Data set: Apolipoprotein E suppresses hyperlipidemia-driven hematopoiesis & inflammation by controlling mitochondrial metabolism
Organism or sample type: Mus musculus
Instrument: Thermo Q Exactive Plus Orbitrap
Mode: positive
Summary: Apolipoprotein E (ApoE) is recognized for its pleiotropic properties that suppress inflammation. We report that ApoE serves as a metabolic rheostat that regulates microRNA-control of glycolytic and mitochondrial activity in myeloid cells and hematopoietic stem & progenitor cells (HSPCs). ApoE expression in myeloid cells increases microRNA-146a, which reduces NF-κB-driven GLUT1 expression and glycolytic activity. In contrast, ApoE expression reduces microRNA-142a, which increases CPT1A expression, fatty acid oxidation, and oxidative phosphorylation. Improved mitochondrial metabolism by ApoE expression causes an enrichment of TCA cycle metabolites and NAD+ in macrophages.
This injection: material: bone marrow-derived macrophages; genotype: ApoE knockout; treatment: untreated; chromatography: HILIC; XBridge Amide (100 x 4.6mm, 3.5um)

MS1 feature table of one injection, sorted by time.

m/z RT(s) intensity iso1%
246.170 410 1.8e6 12
170.081 412 5.5e6 8
83.060 422 8.9e6 -
74.096 422 3.7e6 4
81.045 428 2.5e6 -
166.086 436 1.8e6 -
205.097 443 2.6e6 11
166.086 447 1.7e7 10
120.081 447 2.0e6 11
713.065 449 1.3e7 8
709.071 449 5.3e6 9
148.114 449 4.4e6 6
104.107 450 3.0e8 4
147.117 450 1.3e6 -
104.109 452 3.7e6 -
104.111 452 1.8e6 -
707.074 454 1.4e6 -
711.068 455 1.1e7 -
715.062 455 9.9e6 -
717.059 455 5.7e6 -
719.056 455 2.4e6 -
86.096 460 3.2e6 -
166.086 462 6.2e6 -
144.982 462 4.2e6 4
270.154 462 1.6e6 -
335.105 464 5.3e6 14
122.081 464 2.9e6 -
60.056 464 2.7e6 -
90.055 466 2.3e6 -
220.118 467 9.2e6 8
231.084 467 3.9e6 9
170.081 467 2.1e6 7
242.099 467 2.1e6 9
209.102 467 1.9e6 7
226.128 469 1.3e6 8
132.102 471 2.1e8 7
181.028 471 7.6e6 6
81.045 471 3.3e6 -
173.128 471 1.9e6 9
120.102 471 1.2e6 -
218.138 472 3.3e7 10
86.096 472 1.1e7 5
353.116 472 5.3e6 17
137.071 472 1.4e6 -
200.023 472 1.4e6 -
64.016 474 6.0e6 -
181.028 477 7.4e6 -
165.051 477 3.5e6 4
222.055 477 2.2e6 -
79.990 481 5.4e6 -
198.087 481 3.7e6 7
187.057 481 1.8e6 -
133.032 481 1.4e6 7
199.001 481 1.3e6 -
64.016 482 6.8e6 -
158.117 482 2.7e6 9
241.049 482 1.7e6 -
105.042 484 5.4e6 4
104.992 484 2.0e6 -
146.165 484 1.6e6 -
222.005 484 1.3e6 7
150.058 486 2.3e7 5
79.990 486 5.8e6 -
133.032 486 2.0e6 5
315.166 486 1.9e6 12
120.966 486 1.9e6 3
139.050 486 1.7e6 5
156.042 491 1.2e7 5
64.016 491 5.9e6 -
140.068 493 1.1e7 5
144.102 493 1.5e6 7
118.086 494 1.4e8 0
119.089 494 7.6e6 2
235.165 494 3.6e6 9
262.165 496 2.8e6 12
83.060 498 1.1e7 -
104.107 498 6.1e6 -
81.045 498 3.5e6 -
134.117 498 2.8e6 6
104.992 498 1.6e6 -
176.139 499 2.2e7 8
105.110 501 2.1e6 -
182.081 509 3.4e7 10
204.123 511 1.7e8 10
83.060 511 1.2e7 -
64.016 511 7.6e6 2
79.990 511 5.8e6 -
81.045 511 3.5e6 -
136.076 511 2.3e6 8
165.054 511 2.3e6 9
226.105 511 1.9e6 10
90.055 511 1.9e6 -
72.081 513 5.2e6 4
229.154 513 2.1e6 13
162.050 513 1.4e6 -
178.024 513 1.4e6 6
83.060 514 1.1e7 -
243.101 518 1.3e6 -
265.111 521 4.1e7 12
122.071 521 3.6e6 6
90.055 521 1.8e6 -
144.048 521 1.6e6 -
79.990 525 6.6e6 -
294.154 525 1.8e6 14
248.149 525 1.3e6 11
167.048 526 1.7e7 4
148.004 526 9.2e6 2
376.050 526 4.4e6 6
398.032 526 1.8e6 7
241.154 526 1.8e6 13
282.119 526 1.8e6 12
126.017 526 1.7e6 -
501.065 526 1.3e6 12
126.022 528 2.6e8 0
143.048 528 2.1e7 2
251.036 528 2.0e7 3
116.071 528 1.2e7 5
127.021 528 1.8e6 -
127.025 530 5.7e6 -
126.027 530 1.8e6 18
539.021 530 1.5e6 14
163.978 531 2.7e7 2
414.007 531 2.9e6 7
185.960 533 5.1e6 1
205.961 533 1.6e6 -
326.948 533 1.4e6 -
201.933 535 2.9e7 2
364.903 535 2.8e6 -
283.936 535 1.2e6 -
299.910 536 6.8e6 4
397.887 536 1.9e6 8
120.966 538 4.6e6 -
79.990 540 4.3e7 2
316.920 540 6.9e6 7
122.081 540 4.7e6 4
234.917 541 7.5e7 4
332.894 541 3.2e7 6
430.870 541 7.7e6 9
528.848 541 3.5e6 11
414.897 541 2.4e6 7
114.893 541 2.1e6 -
308.849 541 1.9e6 5
626.823 541 1.6e6 13
136.935 541 1.4e6 -
136.940 543 1.6e8 2
79.990 545 4.4e7 -
218.943 545 1.1e7 4
112.896 545 6.4e6 -
81.988 545 3.9e6 -
317.003 545 3.4e6 9
318.918 545 1.4e6 7
256.982 546 4.2e6 7
106.086 551 4.1e6 5
105.042 553 4.4e6 -
265.112 555 4.2e6 12
104.992 557 1.2e7 -
120.966 558 1.4e7 2
83.060 558 9.3e6 -
300.946 558 3.6e6 6
382.949 558 1.5e6 -
284.972 560 2.5e7 6
202.969 560 2.3e7 4
366.975 560 1.1e7 8
448.978 560 6.4e6 -
530.981 560 3.5e6 -
105.995 562 4.1e6 -
105.042 563 7.8e7 -
80.948 563 1.9e6 -
269.013 563 1.8e6 -
244.954 565 5.9e6 6
326.957 565 2.9e6 7
187.999 566 2.0e7 -
187.003 566 2.2e6 -
490.963 566 1.7e6 13
162.951 566 1.6e6 -
254.983 566 1.5e6 -
135.003 566 1.2e6 -
64.016 568 1.7e8 -
146.019 568 8.3e7 -
228.022 568 1.2e7 -
165.013 568 3.6e6 -
408.960 568 2.5e6 11
572.965 570 1.3e6 17
64.016 571 1.8e8 -
105.042 571 9.7e7 4
186.992 571 7.8e6 -
186.986 571 3.4e6 -
187.004 573 2.3e6 -
104.992 576 2.6e8 -
186.984 576 1.7e6 -
106.996 576 1.5e6 -
66.334 578 2.8e6 -
268.979 578 1.7e6 -
104.996 578 1.7e6 -
64.016 579 1.9e8 -
105.042 579 9.6e7 -
104.997 581 1.6e6 -
153.991 581 1.3e6 -
612.983 583 2.1e6 19
350.983 583 1.5e6 -
